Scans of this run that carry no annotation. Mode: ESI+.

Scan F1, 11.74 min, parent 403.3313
208.0621 76
217.0776 91
231.1273 76
255.1472 89
271.1547 80
273.1659 78
275.1960 80
297.1342 96
319.1131 82
331.2068 78
345.2453 89
347.1738 93
387.1839 80
401.3018 100

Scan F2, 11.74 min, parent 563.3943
129.8502 9
158.9610 35
173.0626 11
193.0865 11
226.9507 100
282.3148 24
284.2954 30
335.2878 9
437.2044 9
510.5585 15
527.3337 10
561.3456 26
561.4037 12
561.4559 11

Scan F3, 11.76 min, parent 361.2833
158.9632 100
179.1440 26
207.0887 30
215.1189 33
219.8533 26
226.9601 24
232.1953 28
251.0988 32
271.1449 32
289.1754 26
305.1396 30
305.1995 37
359.1508 37
359.1659 30

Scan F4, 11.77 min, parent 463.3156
164.0825 48
208.1010 48
249.1817 45
333.2189 49
337.1708 47
348.1440 46
393.2139 56
395.2029 47
444.3639 45
460.2323 52
461.2823 100
461.3159 81
461.3284 96
461.3434 85

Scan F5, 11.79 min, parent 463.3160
95.0847 50
181.0857 40
226.9467 41
237.1402 68
249.1801 54
277.1918 45
373.2407 49
401.2994 49
403.3040 41
415.1833 47
460.3099 47
461.2382 50
461.2737 100
461.3519 77

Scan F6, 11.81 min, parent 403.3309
131.9580 43
187.0670 57
217.1143 47
222.1077 46
231.1137 44
255.1646 43
323.1843 43
331.2024 70
345.2014 46
345.2726 45
348.2775 44
387.2571 44
401.2020 44
401.2970 100

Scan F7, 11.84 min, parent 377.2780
107.9649 31
123.0392 34
123.1010 30
166.0817 38
197.1512 37
202.1684 32
246.0928 39
269.1127 34
303.1519 30
317.2086 30
319.1813 32
319.2062 39
375.2423 100
375.3753 34

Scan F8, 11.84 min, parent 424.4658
109.0967 77
158.9699 100
173.1788 79
175.0724 93
175.9611 91
202.1174 80
225.0624 98
233.1132 89
242.1156 77
277.1384 77
307.2234 79
312.1726 77
352.1892 98
387.3619 77

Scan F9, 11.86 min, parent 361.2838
134.1044 21
144.0933 23
147.0783 29
158.9621 100
172.0210 35
191.1424 24
226.9508 21
229.0850 26
275.1581 23
277.1707 25
303.1586 22
304.1894 21
305.1696 36
359.2136 23

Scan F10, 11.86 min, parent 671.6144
158.9651 56
226.9499 58
265.1320 46
270.9713 58
283.2591 100
312.2986 52
362.9289 80
385.1492 44
403.2002 58
430.9100 85
603.2971 48
669.4449 86
669.5541 50
669.5651 44

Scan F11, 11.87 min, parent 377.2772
95.0887 42
165.0834 32
193.0845 66
195.0976 31
235.1709 32
260.1518 39
263.1628 58
287.1854 37
319.1774 33
320.2001 39
331.1440 34
357.2430 33
359.1742 34
375.2409 100

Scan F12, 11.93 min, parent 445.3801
158.9664 77
174.9416 82
235.1224 68
252.0462 67
263.1946 70
275.0396 68
293.1391 65
319.2271 71
361.2013 86
387.2342 68
389.2913 70
413.2726 77
442.2692 74
443.3092 100

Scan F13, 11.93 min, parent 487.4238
115.0729 44
220.7754 50
226.9534 46
252.0968 47
293.1971 48
320.2255 49
322.3267 45
359.2539 59
417.3586 72
423.2574 42
429.4300 48
471.3367 60
485.3180 57
485.3684 100

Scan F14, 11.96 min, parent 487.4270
158.9626 100
197.0769 39
207.1311 39
216.9303 48
221.0804 40
277.1747 39
317.1312 40
343.2565 38
359.1714 48
375.3505 42
389.2506 39
417.2940 48
431.3449 39
485.3893 80

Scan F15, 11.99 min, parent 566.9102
158.9624 41
226.9517 100
254.2844 13
282.3144 37
283.3170 11
284.2917 10
510.5588 10
532.3456 9
563.3813 21
564.3802 10
564.6059 11
564.6434 15
565.3210 14
565.3582 10

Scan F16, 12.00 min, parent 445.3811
158.9613 48
188.9868 36
195.0959 35
287.1972 34
293.1779 37
294.2490 36
311.2863 35
345.2829 35
359.2215 35
360.2974 34
399.2282 36
443.3051 100
443.3136 43
443.3333 48

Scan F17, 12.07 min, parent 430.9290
152.1519 7
158.9637 100
159.9685 7
172.1153 7
226.9508 95
277.1827 7
287.1926 7
345.2666 11
361.2372 8
374.3212 7
375.1766 7
415.2617 10
428.2836 7
429.2873 20

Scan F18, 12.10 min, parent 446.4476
107.9680 70
158.9659 100
188.0604 58
235.1326 55
267.1252 60
277.0648 57
278.1425 61
293.1711 55
317.1713 60
335.1420 56
358.1587 57
387.3420 62
388.2317 63
444.3529 81

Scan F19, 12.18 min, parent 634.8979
158.9632 13
226.9504 100
247.2131 6
293.1326 5
294.9408 11
347.2264 6
362.9207 15
389.3080 5
405.2002 5
430.9123 12
466.2907 6
632.8766 6
633.3508 5
633.3817 12

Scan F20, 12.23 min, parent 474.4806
145.0348 41
172.1129 66
225.0438 43
247.1330 41
305.1127 53
333.2467 43
337.1165 54
367.3096 41
375.2173 43
407.2039 42
417.2620 67
431.2368 42
472.3727 47
472.4858 100

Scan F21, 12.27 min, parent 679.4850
109.1107 54
158.9591 79
190.1327 52
195.1075 62
226.9520 74
277.2210 63
401.0027 54
490.3812 64
530.5070 55
545.3524 59
551.3353 80
607.3907 82
608.3860 100
677.4405 61

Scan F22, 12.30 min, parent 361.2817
90.9751 26
123.0441 29
148.0117 26
158.9633 100
197.8821 26
223.0880 43
233.1124 29
260.3158 36
275.1881 27
293.1799 30
303.1878 25
345.1798 27
359.1786 29
359.2110 37

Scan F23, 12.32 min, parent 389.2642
123.0452 48
151.1130 54
197.1162 47
235.1167 57
289.1020 48
289.1817 43
292.1183 52
305.1845 59
333.1692 45
334.1921 61
342.7591 50
369.1835 74
387.2007 100
387.2394 97

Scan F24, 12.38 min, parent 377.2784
107.9692 50
121.0643 38
125.0944 37
167.0760 38
173.0585 49
191.1447 47
192.0759 35
247.1682 38
251.1100 36
289.1714 35
307.1853 36
315.1620 36
321.2295 37
375.2374 100

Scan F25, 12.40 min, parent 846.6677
251.1672 37
294.9464 48
309.1029 41
325.0536 38
362.9267 39
391.3163 41
498.9052 38
522.5861 100
523.5985 50
541.4532 43
591.6722 46
685.4306 40
807.9921 41
843.4932 42

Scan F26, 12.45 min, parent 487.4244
125.1064 75
138.0965 75
172.1028 81
185.1105 83
235.1249 75
275.1793 77
286.9879 81
322.1636 78
357.2662 73
431.3416 77
443.3006 77
485.2467 94
485.3078 89
485.3965 100

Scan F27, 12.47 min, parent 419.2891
203.2607 51
277.1336 55
289.1461 48
305.2055 74
306.1729 47
307.1558 52
333.2118 62
345.2066 52
350.1685 47
357.2280 65
359.2651 51
417.2066 71
417.2642 100
417.3438 94

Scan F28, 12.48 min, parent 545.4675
177.8152 30
221.1457 27
227.9589 28
235.1321 26
317.2087 28
482.1193 27
487.3939 27
529.4575 27
542.3608 28
542.4072 34
543.2512 36
543.3453 37
543.4186 74
543.5086 100

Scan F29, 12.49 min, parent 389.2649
129.0550 41
192.0743 40
205.0826 41
249.1104 52
260.1559 38
273.1455 37
276.2000 41
319.1195 36
329.1561 37
331.1842 47
333.2056 56
342.2157 38
387.1818 40
387.2321 100

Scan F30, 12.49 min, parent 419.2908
150.9345 34
155.0686 30
195.0955 31
246.3006 37
249.1091 31
255.2896 31
275.1541 33
293.1398 41
358.2368 33
361.2386 37
378.1826 31
417.2599 37
417.2935 100
417.3692 46

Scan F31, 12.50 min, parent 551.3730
97.1104 45
153.0545 43
173.0779 41
175.1447 46
209.1568 42
254.2823 47
265.1491 76
268.2890 60
291.1259 41
464.5185 63
492.5518 100
493.5447 75
545.9218 42
549.3568 56

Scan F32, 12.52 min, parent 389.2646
123.1170 21
178.9832 34
209.0888 22
233.1111 22
234.1668 25
277.8811 23
302.2067 20
305.1827 19
319.1034 21
330.8391 27
331.1837 22
332.1654 20
387.1891 26
387.2367 100

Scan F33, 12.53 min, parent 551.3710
68.9634 37
191.0726 33
225.0770 32
254.2828 90
268.3003 46
282.3136 66
284.2951 45
297.1728 33
482.2878 40
492.5509 38
493.5595 48
548.3696 40
549.2763 49
549.3625 100

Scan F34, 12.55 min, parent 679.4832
123.1186 34
226.9503 76
240.1293 34
277.0901 36
322.3450 36
409.3139 39
551.3298 63
607.3832 58
607.3963 32
607.4142 100
664.4437 35
676.5227 38
677.4279 56
677.5833 45

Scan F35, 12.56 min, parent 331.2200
123.0408 57
123.0827 57
132.0966 65
134.1057 100
195.0939 48
219.2273 77
229.0963 77
239.0624 53
242.9774 57
259.1697 62
271.0493 43
273.1505 52
303.0969 60
317.1406 50

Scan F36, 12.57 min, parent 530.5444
243.1201 69
263.1255 65
271.1083 64
343.2626 64
345.2050 64
375.3009 73
399.2079 69
403.2825 66
443.2781 100
457.3358 62
496.3325 70
527.3911 64
527.4442 77
528.5553 81

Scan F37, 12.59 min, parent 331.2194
91.0549 92
104.0191 98
157.0816 82
161.1336 71
191.0657 100
191.1014 96
198.1511 76
214.1191 86
215.1339 90
261.1290 73
271.0798 76
273.1318 96
291.1423 73
329.1849 84

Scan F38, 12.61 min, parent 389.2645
95.0909 43
133.0720 39
149.0283 41
178.9875 39
193.0793 62
261.0683 38
281.1204 41
313.1881 48
323.1517 39
327.1657 42
329.1982 39
333.1625 40
343.8174 50
387.2284 100

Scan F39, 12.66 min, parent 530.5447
91.9485 57
122.0998 47
226.9517 100
266.0750 47
267.1214 49
376.1553 51
393.2253 46
461.3643 58
469.4003 58
473.3530 62
512.3197 50
527.3300 53
527.4470 67
528.4431 79

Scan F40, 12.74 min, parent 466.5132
64.0742 45
109.1015 36
123.1013 39
145.0648 36
158.9678 41
171.0590 39
203.1039 38
206.9283 39
216.2266 40
307.1859 53
330.1739 39
351.1808 67
463.2999 100
464.3005 97

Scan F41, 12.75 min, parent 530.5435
123.0442 70
158.9657 61
228.2397 60
271.1291 62
279.1380 70
319.2206 62
319.9087 65
375.2807 100
453.3123 61
471.3091 72
473.2011 76
497.8284 62
527.4205 74
528.5134 61

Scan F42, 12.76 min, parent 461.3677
109.1010 61
123.0398 56
158.9631 100
207.0633 59
222.1616 59
226.9544 58
284.2892 59
392.2381 64
403.3175 73
405.2418 62
458.3478 85
459.2658 78
459.3348 69
459.3719 81

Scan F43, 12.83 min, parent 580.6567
121.1051 22
158.9630 28
181.0574 19
205.1952 19
226.9494 100
242.9232 28
254.2804 40
282.3173 88
284.2928 30
338.3631 21
492.5447 21
520.5738 21
578.6074 22
578.8265 27

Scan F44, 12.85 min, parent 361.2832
66.8830 33
90.9765 73
109.0997 37
121.1003 36
158.9619 100
199.1078 32
245.0337 31
269.1403 34
271.1488 43
275.1950 33
276.1732 31
295.1534 32
344.1825 32
359.2401 37

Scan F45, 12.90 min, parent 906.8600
117.0887 13
226.9510 35
247.0975 13
299.1642 14
344.1198 13
362.9229 48
430.9149 100
498.9000 50
523.6052 13
531.9949 14
566.8304 16
566.8767 28
601.1787 13
673.5981 16

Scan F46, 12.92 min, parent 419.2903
46.0252 50
106.9504 53
112.0528 51
127.0279 53
155.0669 81
200.1117 56
205.1547 80
215.1282 100
226.9457 50
281.1670 58
285.1458 50
293.1339 54
361.2010 70
417.2941 51

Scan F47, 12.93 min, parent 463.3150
123.0414 29
170.1081 28
173.0777 26
181.0864 34
197.9916 31
228.2338 26
242.2418 95
243.2176 30
255.0954 32
393.2154 30
461.2787 36
461.3224 34
461.3595 100
461.7848 26

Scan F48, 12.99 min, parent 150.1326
107.0740 32
120.0801 28
121.0724 21
123.9672 21
133.0789 27
134.0777 26
135.1061 100
147.0865 28
148.1118 37

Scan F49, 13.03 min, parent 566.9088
158.9607 28
226.9494 100
227.9516 6
268.2932 7
282.3132 11
283.3164 7
284.2935 9
464.5037 6
510.5526 9
520.5591 7
530.5262 9
563.3595 7
564.3712 12
565.2383 7

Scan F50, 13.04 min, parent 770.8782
184.0766 13
226.9507 100
294.9321 27
305.1523 9
355.8964 9
362.9228 77
394.2054 9
430.9146 32
469.3334 9
509.5602 9
522.5939 10
547.3906 10
711.6637 11
767.6906 18

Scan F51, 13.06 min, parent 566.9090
158.9615 48
226.9503 100
228.9501 10
282.3168 19
308.9997 7
315.2340 8
478.5344 9
510.5507 11
520.5737 8
530.5253 15
532.8350 7
563.3767 10
564.3763 20
565.3786 9

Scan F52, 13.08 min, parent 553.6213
216.9226 54
226.9510 86
315.2039 25
352.8986 29
492.5568 27
495.9633 18
508.5466 100
509.5492 68
510.5606 19
550.5543 23
550.5908 34
551.3568 46
551.5963 21
553.6203 24

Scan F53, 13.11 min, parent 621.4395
129.9901 35
151.1468 39
159.9733 33
208.9461 37
216.9239 89
226.9494 100
229.0730 35
406.9602 40
417.1609 34
483.2664 50
508.5504 87
509.5396 44
585.8891 39
619.3718 64

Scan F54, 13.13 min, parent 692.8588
130.8943 19
158.9643 47
185.1138 31
216.9234 31
218.9147 33
226.9453 100
242.9277 27
284.9090 21
352.8932 54
362.9178 24
423.2267 27
430.9117 21
508.5229 21
690.7792 35

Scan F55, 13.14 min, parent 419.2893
122.0895 45
148.9545 50
193.0832 83
198.1333 48
205.1165 55
222.1160 48
222.1368 45
281.1520 49
320.1172 50
323.1655 47
324.2792 49
329.1951 61
417.2323 100
417.2600 89

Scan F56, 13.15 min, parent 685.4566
106.9483 20
158.9627 29
216.9261 25
226.9490 100
230.9266 17
315.2021 19
335.1660 18
338.0911 18
342.8654 18
362.9321 22
461.2499 17
483.2853 29
551.1182 22
683.5037 22

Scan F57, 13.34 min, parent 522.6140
140.1530 76
153.0918 95
179.1424 91
263.3217 84
266.1651 71
270.3245 91
277.1740 71
339.1802 87
348.9895 80
351.1233 71
381.4184 100
452.2342 80
463.2502 82
504.1295 85

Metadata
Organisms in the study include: Acropora, Porites
Instrument: maXis
Setting: Vostok island
Extract: 70% methanol
Material: coral or algae tissue disc
Method: maXis qTOF positive mode
Transect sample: B
Study: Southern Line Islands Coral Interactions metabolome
